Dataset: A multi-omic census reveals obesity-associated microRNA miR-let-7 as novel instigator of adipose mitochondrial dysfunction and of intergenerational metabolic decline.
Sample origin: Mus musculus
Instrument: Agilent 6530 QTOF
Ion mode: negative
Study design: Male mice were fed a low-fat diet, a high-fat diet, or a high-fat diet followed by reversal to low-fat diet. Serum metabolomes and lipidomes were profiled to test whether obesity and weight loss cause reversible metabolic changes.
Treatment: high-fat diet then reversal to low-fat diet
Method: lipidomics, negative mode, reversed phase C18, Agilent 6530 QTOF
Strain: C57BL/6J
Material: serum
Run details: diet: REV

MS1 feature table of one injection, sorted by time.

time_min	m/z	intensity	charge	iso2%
1.87	501.262	1.1e3	-	-
1.88	155.002	2.1e3	-	-
1.89	333.204	2.2e3	-	-
1.89	101.002	2.0e3	-	-
1.89	283.037	1.5e3	-	-
1.89	375.177	1.5e3	-	-
1.89	447.203	1.1e3	-	-
1.90	389.280	2.2e3	-	-
1.90	340.126	1.9e3	-	-
1.91	828.388	2.9e3	-	-
1.91	181.010	1.8e3	-	-
1.91	462.367	1.5e3	-	-
1.91	437.289	3.4e3	1	-
1.92	461.291	3.1e3	1	-
1.92	511.361	2.7e3	1	-
1.92	305.213	1.3e3	-	-
1.92	202.036	1.2e3	-	-
1.93	113.072	3.0e3	-	-
1.94	291.009	2.0e3	-	-
1.94	337.230	1.3e3	-	-
1.95	299.201	2.6e3	-	-
1.95	224.025	2.6e3	-	-
1.95	269.087	1.3e3	-	-
1.95	720.411	1.3e3	1	-
1.95	482.151	1.2e3	-	-
1.96	221.020	2.1e3	-	-
1.96	121.032	1.5e3	-	-
1.96	323.257	1.1e3	-	-
1.96	255.013	1.1e3	-	-
1.96	401.136	1.9e3	-	-
1.96	241.216	1.7e3	-	-
1.96	239.058	1.1e3	-	-
1.97	233.028	2.6e3	-	-
1.97	195.086	1.5e3	-	-
2.00	422.135	1.7e3	-	-
2.00	376.102	1.4e3	-	-
2.00	500.172	1.2e3	-	-
2.01	239.201	2.1e3	-	-
2.01	96.969	1.4e3	-	-
2.02	217.121	2.2e3	-	-
2.02	629.190	1.2e3	-	-
2.03	337.228	1.2e3	-	-
2.05	155.004	1.8e3	-	-
2.05	305.216	1.5e3	-	-
2.05	690.397	1.4e3	-	-
2.05	421.259	1.3e3	-	-
2.06	61.989	3.5e3	-	-
2.06	283.030	1.3e3	-	-
2.08	219.008	1.3e3	-	-
2.08	253.139	1.2e3	-	-
2.09	422.143	1.7e3	-	-
2.10	276.992	2.6e3	-	-
2.10	358.995	1.3e3	-	-
2.11	555.214	2.9e3	-	-
2.11	631.200	2.1e3	-	-
2.11	306.026	1.9e3	-	-
2.11	549.197	1.8e3	1	-
2.11	325.182	1.7e3	-	-
2.11	559.394	1.5e3	-	-
2.11	467.194	3.3e3	1	-
2.11	312.179	1.9e3	1	-
2.11	339.211	1.6e3	-	-
2.11	599.359	1.6e3	-	-
2.11	463.289	1.4e3	-	-
2.11	221.013	1.3e3	-	-
2.11	295.187	1.3e3	-	-
2.11	543.300	1.2e3	-	-
2.11	333.206	1.2e3	-	-
2.12	385.191	3.2e3	1	-
2.12	363.177	2.6e3	-	-
2.12	477.391	1.5e3	-	-
2.12	171.097	1.3e3	-	-
2.12	239.056	1.2e3	-	-
2.12	637.217	1.2e3	-	-
2.13	337.222	1.3e3	-	-
2.14	339.216	1.9e3	-	-
2.15	384.311	3.3e3	1	-
2.16	291.203	1.3e3	-	-
2.16	653.404	2.2e3	-	-
2.17	306.029	1.7e3	-	-
2.17	500.175	1.2e3	-	-
2.18	337.226	1.2e3	-	-
2.19	448.175	1.2e3	-	-
2.19	292.028	1.2e3	-	-
2.20	373.012	1.4e3	-	-
2.20	377.092	1.1e3	-	-
2.21	477.304	1.6e3	1	-
2.22	158.938	1.8e3	-	-
2.22	423.147	1.5e3	-	-
2.23	134.865	1.6e3	-	-
2.23	381.256	1.6e3	-	-
2.24	703.002	1.3e3	-	-
2.25	113.072	2.9e3	-	-
2.25	353.204	2.3e3	-	-
2.25	221.011	1.5e3	-	-
2.25	1034.333	1.2e3	-	-
2.25	174.002	3.0e3	-	-
2.26	538.998	1.5e3	-	-
2.26	435.207	1.4e3	-	-
2.26	130.944	1.2e3	-	-
